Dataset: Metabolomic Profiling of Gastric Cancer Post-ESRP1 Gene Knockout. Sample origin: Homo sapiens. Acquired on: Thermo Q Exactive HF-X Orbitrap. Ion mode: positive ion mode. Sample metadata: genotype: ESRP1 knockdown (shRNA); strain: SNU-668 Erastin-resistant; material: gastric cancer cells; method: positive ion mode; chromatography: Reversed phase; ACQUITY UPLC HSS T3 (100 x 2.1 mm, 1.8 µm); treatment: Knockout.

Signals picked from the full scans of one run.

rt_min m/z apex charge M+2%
7.46 230.810 1.4e6 - -
7.46 329.764 1.3e6 - -
7.46 331.761 1.2e6 - -
7.46 110.020 1.2e6 - -
7.46 433.701 1.0e6 - -
7.46 346.727 9.8e5 - -
7.46 449.675 9.3e5 - -
7.46 576.474 8.3e5 - -
7.47 113.108 8.4e6 - -
7.47 88.076 7.1e6 - -
7.47 141.113 6.1e6 - -
7.47 319.151 4.4e6 - -
7.47 561.535 2.5e6 1 -
7.47 340.259 1.9e6 - -
7.47 304.742 1.5e6 - -
7.47 704.576 1.4e6 - -
7.47 115.095 1.1e6 - -
7.47 387.234 1.1e6 - -
7.47 227.175 1.0e6 - -
7.47 224.201 9.9e5 - -
7.47 184.985 8.7e5 - -
7.47 591.581 8.3e5 - -
7.48 94.045 1.4e7 - -
7.48 311.313 8.7e6 - -
7.48 563.551 6.8e6 1 -
7.48 134.071 3.9e6 - -
7.48 198.185 3.2e6 - -
7.48 212.201 2.8e6 - -
7.48 772.584 2.7e6 - -
7.48 267.185 2.0e6 - -
7.48 118.086 1.7e6 - -
7.48 760.580 1.2e6 - -
7.48 79.055 9.4e5 - -
7.48 98.985 7.9e5 - -
7.49 254.248 8.9e6 1 -
7.49 247.242 8.1e6 1 -
7.49 118.065 4.1e6 - -
7.49 170.154 3.2e6 - -
7.49 109.101 2.9e6 - -
7.49 226.216 2.8e6 - -
7.49 184.169 2.5e6 - -
7.49 149.132 2.1e6 - -
7.49 79.076 2.0e6 - -
7.49 240.232 1.9e6 - -
7.49 163.148 1.2e6 - -
7.49 125.096 9.5e5 - -
7.49 108.081 9.3e5 - -
7.49 200.201 8.8e5 - -
7.49 177.164 8.8e5 - -
7.49 397.279 7.0e6 1 -
7.49 83.061 4.2e6 - -
7.49 245.226 3.9e6 - -
7.49 85.102 3.6e6 - -
7.49 455.321 3.4e6 - -
7.49 228.232 2.6e6 - -
7.49 156.138 2.3e6 - -
7.49 100.076 2.2e6 - -
7.49 300.278 1.2e6 - -
7.49 70.569 1.1e6 - -
7.49 268.263 9.5e5 - -
7.49 111.081 9.0e5 - -
7.50 83.086 7.5e6 - -
7.50 766.595 2.6e6 - -
7.50 85.078 2.1e6 - -
7.50 217.996 1.4e6 - -
7.51 103.112 7.8e6 - -
7.51 114.074 1.7e6 - -
7.51 183.080 1.3e6 - -
7.51 773.587 1.2e6 - -
7.52 303.165 2.9e6 - -
7.52 214.167 1.2e7 2 -
7.52 456.308 3.3e6 - -
7.52 390.772 2.1e6 - -
7.52 203.170 1.9e6 - -
7.53 408.270 9.7e6 1 -
7.53 621.498 8.5e6 1 53
7.53 266.204 6.3e6 2 -
7.53 399.261 4.6e6 - -
7.53 619.481 4.3e6 - -
7.53 151.000 3.0e6 - -
7.53 378.248 2.3e6 - -
7.53 282.006 1.9e6 - -
7.53 385.272 1.3e6 - -
7.54 293.005 9.3e6 - -
7.54 202.660 7.1e6 - -
7.54 410.311 6.9e6 1 -
7.54 427.301 5.9e6 - -
7.54 379.236 5.1e6 - -
7.54 365.228 5.0e6 - -
7.54 300.010 3.8e6 - -
7.54 460.339 3.2e6 - -
7.54 262.968 3.0e6 - -
7.54 397.780 3.0e6 - -
7.54 496.202 2.6e6 - -
7.54 363.285 2.6e6 - -
7.54 495.352 2.1e6 - -
7.54 218.061 2.1e6 - -
7.54 215.166 2.0e6 - -
7.54 343.033 1.9e6 - -
7.54 303.057 1.5e6 - -
